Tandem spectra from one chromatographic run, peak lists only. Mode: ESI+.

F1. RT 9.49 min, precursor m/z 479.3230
[479.326, 100.00]
[98.982, 64.89]
[267.171, 13.53]
[124.937, 6.95]
[436.360, 6.58]
[459.280, 4.54]
[312.131, 3.80]
[350.286, 3.61]
[147.117, 3.43]
[194.996, 3.06]
[145.047, 2.87]
[431.352, 2.87]
[460.455, 2.87]
[271.267, 2.60]

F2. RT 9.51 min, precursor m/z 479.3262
[479.324, 100.00]
[98.983, 62.06]
[267.169, 15.70]
[435.354, 9.23]
[116.998, 6.56]
[124.940, 5.08]
[436.356, 4.34]
[268.175, 3.79]
[289.064, 3.69]
[311.139, 3.51]
[377.103, 3.51]
[167.074, 3.23]
[465.370, 3.23]
[299.781, 3.14]

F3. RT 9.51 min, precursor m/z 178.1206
[178.121, 100.00]
[119.048, 18.68]
[106.053, 10.44]
[160.091, 9.81]
[91.054, 6.96]
[162.054, 6.01]
[149.071, 5.38]

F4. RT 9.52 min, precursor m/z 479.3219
[479.324, 100.00]
[98.983, 57.37]
[435.359, 8.12]
[436.363, 6.83]
[124.937, 6.47]
[311.138, 4.24]
[260.030, 3.52]
[169.195, 3.31]
[459.264, 3.16]
[137.056, 2.73]
[178.052, 2.52]
[267.169, 2.52]
[268.184, 2.44]
[89.060, 2.37]

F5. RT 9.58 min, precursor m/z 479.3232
[479.322, 100.00]
[98.983, 54.39]
[124.936, 10.85]
[311.131, 10.68]
[267.174, 6.08]
[435.357, 5.42]
[410.236, 3.62]
[436.387, 2.88]
[195.120, 2.38]
[399.126, 2.14]
[476.386, 2.14]
[435.305, 2.05]
[436.372, 2.05]
[477.426, 2.05]

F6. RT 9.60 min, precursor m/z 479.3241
[479.324, 100.00]
[98.984, 47.05]
[435.366, 14.11]
[116.995, 13.68]
[124.941, 9.79]
[267.169, 9.05]
[311.134, 7.37]
[476.314, 4.95]
[400.783, 4.74]
[221.227, 3.26]
[257.274, 3.26]
[312.138, 3.16]
[476.385, 2.74]
[244.024, 2.63]

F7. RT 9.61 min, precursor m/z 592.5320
[592.524, 100.00]
[555.440, 21.40]
[590.399, 9.83]
[589.409, 7.02]
[545.359, 5.44]
[574.433, 5.44]
[589.380, 5.44]
[239.122, 5.26]
[535.287, 5.09]
[381.291, 4.74]
[590.068, 4.74]
[121.097, 4.56]
[299.059, 4.39]
[590.284, 4.39]

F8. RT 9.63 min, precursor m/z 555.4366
[555.437, 100.00]
[124.087, 27.25]
[536.514, 14.34]
[300.286, 13.32]
[553.297, 9.22]
[553.546, 8.20]
[95.093, 7.99]
[123.092, 7.99]
[286.126, 7.79]
[159.120, 7.38]
[553.370, 7.17]
[282.275, 6.97]
[127.045, 6.76]
[396.291, 6.76]

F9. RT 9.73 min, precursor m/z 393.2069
[393.210, 100.00]
[90.966, 8.87]
[375.234, 7.39]
[168.025, 5.66]
[188.075, 5.66]
[151.026, 5.17]
[158.962, 5.17]
[391.124, 5.17]
[390.247, 4.93]
[349.292, 4.68]
[391.214, 4.43]
[364.951, 4.19]
[195.165, 3.94]
[226.149, 3.94]

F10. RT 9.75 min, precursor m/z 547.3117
[479.324, 100.00]
[480.322, 42.21]
[545.367, 38.53]
[547.311, 26.00]
[216.918, 12.54]
[452.161, 12.54]
[545.414, 11.93]
[151.144, 10.40]
[254.085, 9.78]
[109.077, 9.48]
[322.959, 9.17]
[317.321, 8.56]
[124.935, 7.65]
[485.415, 7.65]

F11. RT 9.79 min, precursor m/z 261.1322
[261.132, 100.00]
[259.115, 8.64]
[149.103, 5.11]
[259.278, 4.59]
[103.049, 3.70]
[189.079, 3.70]
[162.060, 3.35]
[244.118, 3.35]

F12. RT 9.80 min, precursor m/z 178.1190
[119.047, 100.00]
[159.073, 92.90]
[122.057, 44.65]
[91.053, 41.10]
[138.099, 35.73]
[151.097, 30.37]

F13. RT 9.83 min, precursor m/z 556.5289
[556.533, 100.00]
[538.515, 73.10]
[539.522, 40.06]
[284.290, 35.25]
[124.084, 33.57]
[272.262, 29.49]
[266.278, 22.81]
[285.295, 18.37]
[553.845, 17.44]
[554.860, 14.10]
[520.514, 13.35]
[267.287, 11.32]
[540.524, 10.94]
[218.920, 10.21]

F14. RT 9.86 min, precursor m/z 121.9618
[121.965, 100.00]
[114.923, 37.74]

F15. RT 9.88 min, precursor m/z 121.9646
[121.964, 100.00]
[81.039, 15.31]
[107.062, 13.77]

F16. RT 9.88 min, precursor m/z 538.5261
[264.266, 100.00]
[520.509, 76.27]
[101.069, 41.65]
[282.278, 26.39]
[265.272, 22.58]
[284.291, 21.12]
[502.493, 20.24]
[536.578, 16.71]
[283.285, 14.95]
[252.277, 14.37]
[521.486, 14.07]
[299.301, 13.78]
[521.523, 10.85]
[256.272, 10.56]

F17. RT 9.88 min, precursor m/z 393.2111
[393.207, 100.00]
[236.092, 9.09]
[275.128, 8.42]
[391.324, 8.42]
[226.949, 6.65]
[133.091, 6.21]
[335.140, 6.21]
[365.033, 5.32]
[90.978, 5.10]
[195.120, 5.10]
[377.168, 5.10]
[391.374, 4.88]
[375.148, 4.21]
[390.949, 3.77]

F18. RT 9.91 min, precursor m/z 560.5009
[560.504, 100.00]
[124.085, 22.60]
[515.315, 21.75]
[126.064, 18.92]
[558.392, 17.80]
[125.086, 15.54]
[226.951, 14.12]
[517.000, 9.32]
[87.044, 8.76]
[130.060, 8.47]
[282.277, 8.47]
[179.088, 8.19]
[516.314, 7.91]
[418.303, 7.34]

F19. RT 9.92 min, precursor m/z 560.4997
[560.497, 100.00]
[124.086, 17.29]
[515.328, 8.26]
[557.380, 4.83]
[126.065, 4.67]
[394.145, 4.36]
[414.293, 4.36]
[125.081, 4.05]
[357.065, 4.05]
[127.068, 3.89]
[558.512, 3.74]
[123.055, 3.58]
[558.310, 3.58]
[302.966, 3.43]

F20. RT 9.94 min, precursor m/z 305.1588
[305.158, 100.00]
[80.049, 15.60]
[303.135, 12.06]
[151.006, 9.57]
[91.056, 6.86]
[178.124, 6.86]
[101.073, 6.24]
[262.132, 5.41]
[107.048, 5.20]
[242.084, 5.20]
[191.026, 4.99]
[138.906, 4.57]
[260.153, 4.57]
[158.963, 4.16]

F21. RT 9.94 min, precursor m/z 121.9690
[121.967, 100.00]
[95.058, 7.43]

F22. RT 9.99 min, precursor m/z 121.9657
[121.965, 100.00]
[83.060, 22.01]
[120.067, 15.72]
[103.958, 12.57]

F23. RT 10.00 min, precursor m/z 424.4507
[424.454, 100.00]
[403.400, 5.53]
[147.014, 5.32]
[223.096, 5.32]
[301.130, 5.32]
[229.216, 4.90]
[264.963, 4.90]
[384.006, 4.90]
[240.967, 4.68]
[248.012, 4.68]
[350.982, 4.68]
[90.978, 4.25]
[167.078, 4.25]
[422.217, 4.25]

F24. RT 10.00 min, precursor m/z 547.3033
[479.326, 100.00]
[480.332, 15.19]
[545.366, 11.96]
[482.266, 7.51]
[545.413, 7.36]
[479.225, 7.06]
[124.935, 6.90]
[90.980, 5.37]
[481.251, 5.37]
[481.333, 4.91]
[89.062, 4.75]
[211.037, 4.29]
[476.954, 4.29]
[491.319, 4.29]

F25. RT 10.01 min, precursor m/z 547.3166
[479.324, 100.00]
[545.365, 25.85]
[480.334, 16.83]
[311.132, 15.65]
[545.570, 7.82]
[402.347, 5.78]
[322.038, 5.44]
[389.986, 5.44]
[135.107, 4.93]
[544.439, 4.93]
[147.015, 4.76]
[333.128, 4.76]
[481.339, 4.76]
[430.996, 4.59]

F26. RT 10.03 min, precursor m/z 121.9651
[121.966, 100.00]
[95.057, 13.55]
[94.066, 10.28]
[106.059, 7.48]

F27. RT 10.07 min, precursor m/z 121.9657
[121.965, 100.00]
[108.947, 12.62]

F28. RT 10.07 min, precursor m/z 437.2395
[98.982, 100.00]
[437.237, 40.75]
[267.165, 6.90]
[90.978, 5.84]
[116.993, 4.63]
[435.446, 4.22]

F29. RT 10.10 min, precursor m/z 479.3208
[479.322, 100.00]
[311.137, 13.78]
[98.984, 9.06]
[124.935, 3.61]
[310.311, 3.22]
[312.138, 2.49]
[435.360, 2.36]
[419.344, 2.17]
[274.068, 2.10]
[331.205, 2.10]
[367.210, 2.03]
[225.070, 1.97]
[233.080, 1.97]
[228.231, 1.90]

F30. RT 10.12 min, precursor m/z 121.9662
[121.966, 100.00]
[105.069, 11.31]

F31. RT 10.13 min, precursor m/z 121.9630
[121.964, 100.00]
[83.061, 4.51]

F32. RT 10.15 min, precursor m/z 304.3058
[212.233, 100.00]
[80.050, 76.04]
[302.304, 47.88]
[81.054, 23.94]
[104.008, 23.25]
[100.072, 22.54]
[91.055, 21.84]
[87.973, 21.13]
[151.006, 19.72]
[168.035, 19.72]
[260.855, 19.72]
[92.058, 18.30]
[244.118, 17.61]
[82.944, 16.20]

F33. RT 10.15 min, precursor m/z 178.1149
[119.046, 100.00]
[137.112, 19.81]

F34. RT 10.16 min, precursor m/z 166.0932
[124.086, 100.00]
[148.081, 8.41]
[123.090, 5.77]
[125.072, 4.89]
[83.059, 3.39]
[106.905, 3.39]
[107.058, 3.26]

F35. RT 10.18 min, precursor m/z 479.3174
[311.140, 100.00]
[133.087, 77.03]
[124.933, 75.85]
[310.309, 71.26]
[98.984, 52.89]
[359.223, 51.71]
[248.964, 47.11]
[226.961, 44.84]
[182.907, 36.79]
[258.927, 36.79]
[273.250, 36.79]
[477.323, 33.33]
[106.949, 32.20]
[158.960, 31.04]

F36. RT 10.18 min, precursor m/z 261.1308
[261.131, 100.00]
[119.084, 4.98]
[194.064, 4.12]
[259.108, 3.95]
[157.101, 3.61]
[159.075, 3.44]
[245.098, 3.44]
[124.073, 3.27]
[135.098, 2.92]
[201.080, 2.92]
[189.078, 2.75]

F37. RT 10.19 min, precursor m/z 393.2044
[393.208, 100.00]
[226.950, 15.16]
[158.967, 13.49]
[272.170, 5.84]
[335.155, 4.87]
[147.017, 4.73]
[190.021, 3.76]
[277.970, 3.48]
[171.993, 3.20]
[265.014, 3.20]
[312.107, 2.92]
[352.955, 2.92]
[168.038, 2.78]
[323.130, 2.78]

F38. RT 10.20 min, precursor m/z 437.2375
[98.983, 100.00]
[437.233, 63.48]
[435.236, 5.88]
[435.348, 4.66]
[85.103, 4.33]
[233.031, 4.33]
[284.061, 4.22]
[300.150, 3.99]
[87.041, 3.88]
[434.470, 3.78]
[268.999, 3.66]
[239.237, 3.44]
[368.257, 3.33]
[191.009, 3.11]

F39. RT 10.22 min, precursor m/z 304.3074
[91.053, 100.00]
[212.234, 59.70]
[302.305, 52.24]
[80.048, 50.75]
[258.006, 32.09]
[227.735, 31.34]
[213.237, 25.37]
[170.028, 21.64]
[252.972, 20.90]
[166.103, 19.40]
[190.026, 19.40]
[87.976, 18.66]
[151.811, 17.91]
[264.129, 17.91]

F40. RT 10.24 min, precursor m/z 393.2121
[393.209, 100.00]
[90.975, 13.40]
[226.951, 7.37]
[190.005, 4.52]
[327.187, 4.02]
[250.067, 3.85]
[333.181, 3.85]
[324.131, 3.52]
[391.160, 3.35]
[227.211, 3.02]
[158.964, 2.68]

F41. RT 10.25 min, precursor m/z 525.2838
[525.281, 100.00]
[268.273, 11.18]
[193.998, 10.86]
[523.610, 10.20]
[522.602, 9.54]
[132.057, 8.55]
[184.071, 7.89]
[259.123, 7.89]
[327.196, 7.89]
[117.069, 7.57]
[356.942, 7.57]
[172.983, 7.24]
[482.335, 7.24]
[509.249, 7.24]

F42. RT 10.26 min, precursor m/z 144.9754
[121.965, 100.00]
[131.960, 37.26]

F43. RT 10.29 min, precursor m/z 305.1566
[305.157, 100.00]
[212.235, 16.27]
[303.142, 11.69]
[170.026, 9.00]
[135.016, 7.58]
[190.022, 7.27]
[213.250, 6.32]
[168.040, 4.74]
[113.058, 4.26]
[80.051, 3.95]
[148.970, 3.79]
[135.117, 3.63]
[152.016, 3.63]
[120.077, 3.00]

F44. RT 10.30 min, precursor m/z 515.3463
[381.296, 100.00]
[513.370, 85.04]
[512.513, 80.56]
[311.176, 46.25]
[445.217, 46.25]
[343.757, 44.76]
[377.900, 44.76]
[512.227, 44.76]
[498.980, 40.28]
[333.291, 38.79]
[496.390, 34.31]
[513.283, 34.31]
[342.079, 29.84]
[168.042, 28.35]

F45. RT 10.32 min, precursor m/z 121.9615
[107.059, 100.00]

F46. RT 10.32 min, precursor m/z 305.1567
[305.155, 100.00]
[212.238, 25.88]
[190.026, 9.00]
[303.228, 8.16]
[80.053, 7.31]
[91.052, 6.05]
[90.977, 5.77]
[191.018, 4.92]
[147.017, 4.22]
[170.027, 3.94]
[303.311, 3.94]
[166.063, 3.52]
[133.075, 3.38]
[220.198, 3.09]

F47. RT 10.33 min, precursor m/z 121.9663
[121.966, 100.00]
[122.098, 33.76]
[122.079, 10.49]

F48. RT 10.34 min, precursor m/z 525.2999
[522.594, 100.00]
[523.286, 45.70]
[523.588, 40.95]
[465.299, 38.08]
[523.327, 34.30]
[240.273, 33.32]
[297.303, 31.43]
[355.196, 30.49]
[498.086, 29.51]
[226.950, 28.57]
[523.441, 27.62]
[522.997, 25.72]
[286.877, 24.76]
[437.092, 23.81]

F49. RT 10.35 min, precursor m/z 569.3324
[567.250, 100.00]
[567.395, 97.31]
[299.295, 94.61]
[548.539, 91.92]
[527.351, 89.23]
[567.621, 72.97]
[310.312, 70.27]
[155.179, 67.58]
[338.268, 67.58]
[507.216, 67.58]
[163.000, 59.45]
[297.977, 59.45]
[437.250, 59.45]
[549.538, 59.45]

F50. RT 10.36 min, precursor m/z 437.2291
[437.234, 100.00]
[98.984, 86.62]
[435.348, 10.61]
[340.970, 6.68]
[185.087, 6.09]
[89.059, 5.70]
[177.168, 4.71]
[99.118, 4.32]
[302.970, 3.14]

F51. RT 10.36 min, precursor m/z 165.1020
[124.086, 100.00]
[125.071, 17.16]
[83.059, 7.65]
[147.046, 6.60]
[123.090, 6.33]
[148.093, 5.01]

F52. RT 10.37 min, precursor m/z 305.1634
[212.234, 100.00]
[80.050, 61.03]
[91.050, 52.56]
[195.061, 50.84]
[287.110, 45.79]
[226.095, 42.38]
[151.011, 40.70]
[303.171, 38.97]
[303.213, 37.29]
[303.142, 35.60]
[190.024, 32.22]
[228.074, 32.22]
[258.007, 32.22]
[191.013, 27.12]

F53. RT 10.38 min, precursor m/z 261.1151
[89.875, 100.00]
[243.125, 96.92]
[126.028, 72.71]
[129.065, 72.71]
[213.133, 72.71]
[216.001, 63.64]

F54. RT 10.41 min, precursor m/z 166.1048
[124.086, 100.00]
[148.085, 23.01]
[125.073, 22.45]
[83.059, 8.10]
[85.042, 4.69]
[108.006, 4.55]
[84.080, 4.40]
[123.094, 4.40]
[81.060, 3.84]
[139.087, 3.69]
[81.044, 3.55]
[84.043, 3.55]
[149.107, 3.12]

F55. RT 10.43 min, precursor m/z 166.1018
[124.087, 100.00]
[125.083, 14.80]
[148.086, 13.07]
[84.043, 7.09]
[122.097, 5.19]
[83.053, 4.25]
[85.046, 4.25]

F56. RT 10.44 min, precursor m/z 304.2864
[212.233, 100.00]
[190.017, 82.26]
[258.011, 49.38]
[276.990, 49.38]
[80.047, 48.10]
[155.971, 45.56]
[85.101, 39.23]
[91.052, 39.23]
[191.014, 37.97]
[168.038, 36.72]
[214.999, 36.72]
[101.068, 35.44]
[167.040, 32.92]
[170.029, 30.38]

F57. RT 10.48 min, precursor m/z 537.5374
[282.280, 100.00]
[537.538, 72.36]
[281.294, 53.27]
[299.303, 39.04]
[283.279, 20.51]
[300.308, 13.96]
[479.333, 13.11]
[400.979, 9.69]
[217.894, 9.40]
[534.387, 9.40]
[187.059, 7.12]
[535.315, 7.12]
[101.072, 6.56]
[256.265, 6.56]

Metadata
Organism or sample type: Homo sapiens
Acquired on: maXis
Study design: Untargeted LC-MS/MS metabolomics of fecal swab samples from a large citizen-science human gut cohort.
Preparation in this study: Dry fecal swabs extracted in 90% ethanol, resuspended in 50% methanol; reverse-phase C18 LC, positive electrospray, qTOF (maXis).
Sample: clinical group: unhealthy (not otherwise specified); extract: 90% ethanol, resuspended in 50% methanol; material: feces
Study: AmericanGut3K dataset
Tags: Fecal
